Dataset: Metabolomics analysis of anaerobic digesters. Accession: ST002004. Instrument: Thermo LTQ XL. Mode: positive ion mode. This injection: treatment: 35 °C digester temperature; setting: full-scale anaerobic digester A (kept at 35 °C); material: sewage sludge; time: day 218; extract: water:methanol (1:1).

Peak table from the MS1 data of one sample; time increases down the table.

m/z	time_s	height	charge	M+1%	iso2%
324.062	709	2.5e4	-	-	-
324.078	709	1.7e4	-	-	-
112.895	709	1.3e4	-	-	-
195.079	710	2.4e5	1	6	-
278.955	710	2.9e4	-	-	-
59.059	710	1.1e4	-	-	-
64.023	710	9.2e3	-	-	-
74.096	711	1.8e5	-	-	-
450.648	711	1.5e5	-	-	-
76.075	711	4.3e4	-	-	-
594.702	711	1.5e4	-	-	-
199.180	711	1.2e4	-	-	-
100.112	711	9.1e3	-	-	-
104.107	712	2.8e5	-	-	-
165.109	712	8.5e4	-	-	-
212.086	712	4.7e4	-	-	-
256.939	712	2.1e4	-	-	-
452.149	712	1.9e4	-	-	-
286.183	712	1.3e4	-	-	-
602.689	712	1.3e4	-	-	-
98.918	712	1.3e4	-	-	-
459.139	713	2.5e4	-	-	-
176.139	713	1.3e4	-	-	-
386.073	714	3.0e4	-	-	-
391.284	714	1.1e4	-	-	-
450.220	714	1.1e4	-	-	-
136.940	714	2.4e5	-	-	-
80.948	714	2.5e4	-	-	-
602.188	714	1.5e4	-	-	-
324.060	715	1.7e4	-	-	-
382.028	716	2.3e4	-	-	-
150.094	716	9.3e3	-	-	-
204.967	716	8.5e3	-	-	-
193.145	716	8.3e3	-	-	-
595.197	717	5.9e4	-	-	-
601.189	717	3.9e4	-	-	-
451.646	718	3.6e4	-	-	-
308.105	718	3.2e4	-	-	-
114.091	718	2.5e4	-	-	-
286.044	718	1.3e4	-	-	-
